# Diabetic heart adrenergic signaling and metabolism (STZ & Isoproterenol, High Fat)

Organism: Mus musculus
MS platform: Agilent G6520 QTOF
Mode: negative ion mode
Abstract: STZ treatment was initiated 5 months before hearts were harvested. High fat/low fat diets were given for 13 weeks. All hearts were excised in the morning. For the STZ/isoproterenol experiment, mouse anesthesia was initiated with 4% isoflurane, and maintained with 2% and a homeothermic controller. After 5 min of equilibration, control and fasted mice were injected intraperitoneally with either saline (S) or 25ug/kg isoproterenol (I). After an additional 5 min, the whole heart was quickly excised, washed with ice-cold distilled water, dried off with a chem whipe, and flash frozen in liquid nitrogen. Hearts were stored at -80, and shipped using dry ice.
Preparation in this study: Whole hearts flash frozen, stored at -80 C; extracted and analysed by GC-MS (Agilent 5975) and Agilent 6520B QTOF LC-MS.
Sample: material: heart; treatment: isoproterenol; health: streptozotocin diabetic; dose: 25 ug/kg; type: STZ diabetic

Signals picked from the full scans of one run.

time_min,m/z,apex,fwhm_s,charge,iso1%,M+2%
26.87,271.087,1.0e4,10,1,20,6
26.87,59.010,9.3e3,11,-,-,-
26.90,591.268,6.5e3,12,1,39,-
26.95,248.960,5.4e3,36,-,-,-
27.00,637.305,1.1e4,11,1,34,14
27.05,285.084,1.3e4,11,1,24,11
27.15,643.294,1.5e4,11,1,37,15
27.15,617.281,5.9e3,10,1,34,-
27.20,619.294,2.5e4,12,1,37,-
27.20,265.135,9.3e3,8,1,17,-
27.23,519.089,1.3e4,22,1,38,-
27.27,465.108,9.3e3,15,1,40,20
27.28,521.087,6.7e3,21,-,-,-
27.32,279.219,2.6e4,17,1,21,-
27.32,421.208,1.3e4,10,1,23,10
27.42,405.138,6.1e4,15,1,33,13
27.43,441.113,8.2e4,15,1,33,44
27.43,255.219,2.4e4,12,1,18,-
27.45,281.234,1.2e4,25,1,20,-
27.55,621.308,1.5e4,14,1,38,15
27.71,283.249,1.4e4,13,1,19,-
27.78,923.470,1.2e4,33,1,50,19
27.81,515.129,6.6e3,19,1,42,52
27.95,911.531,1.3e4,85,1,55,21
28.05,885.518,3.7e5,91,-,-,-
28.14,886.521,1.9e5,93,1,29,7
28.38,635.183,3.9e4,30,1,49,56
28.38,599.208,2.2e4,21,1,50,27
28.73,762.479,3.6e4,122,1,50,-
29.07,790.501,5.2e3,117,-,-,-
29.12,834.499,8.6e4,88,-,-,-
29.14,788.494,3.1e4,117,-,-,-
29.19,835.502,4.3e4,92,-,-,-
29.24,789.498,1.6e4,114,-,-,-
29.27,836.505,1.4e4,94,-,-,-
29.62,894.556,2.0e4,146,1,55,-
29.80,829.254,6.0e3,46,-,-,-
29.80,793.279,5.7e3,42,1,64,40
29.89,892.573,9.1e3,152,-,-,-
30.03,864.541,5.3e3,139,-,-,-
30.10,863.524,5.2e3,106,-,-,-
30.13,861.518,2.9e4,105,-,-,-
30.15,893.577,5.5e3,128,-,-,-
30.25,862.521,1.5e4,105,-,-,-
30.33,775.516,5.7e3,124,-,-,-
30.76,794.523,9.1e3,145,-,-,-
30.78,738.477,6.8e3,84,-,-,-
30.85,818.551,5.4e3,160,-,-,-
31.03,747.486,3.7e4,92,-,-,-
31.10,764.493,1.3e4,82,-,-,-
31.13,746.484,7.7e4,87,-,-,-
31.21,765.496,6.7e3,85,1,32,-
31.53,811.501,7.5e3,86,-,-,-
31.54,772.498,5.1e4,73,1,51,-
31.54,714.479,8.4e3,47,-,-,-
31.63,774.505,8.2e3,80,-,-,-
31.74,810.499,1.4e4,89,-,-,-
31.79,887.532,1.7e4,82,1,54,19
31.81,869.559,6.6e3,229,-,-,-
31.84,740.494,6.8e3,46,-,-,-
31.91,868.556,1.2e4,226,-,-,-
31.96,776.497,8.5e3,49,1,52,-
32.01,871.556,1.1e4,136,-,-,-
32.09,870.554,2.2e4,134,-,-,-
32.12,722.485,1.1e4,49,1,63,-
32.34,748.500,1.6e4,63,1,63,-
32.79,786.501,1.0e4,94,-,-,-
32.87,844.559,1.9e4,118,-,-,-
32.89,848.552,5.0e3,88,-,-,-
32.95,846.555,2.9e4,84,1,52,-
32.95,725.487,6.8e3,76,1,68,25
32.97,822.532,8.2e3,70,-,-,-
33.02,784.554,5.0e3,72,-,-,-
33.04,820.536,1.7e4,181,1,50,-
33.05,845.562,9.9e3,123,-,-,-
33.17,760.499,6.2e3,87,1,52,-
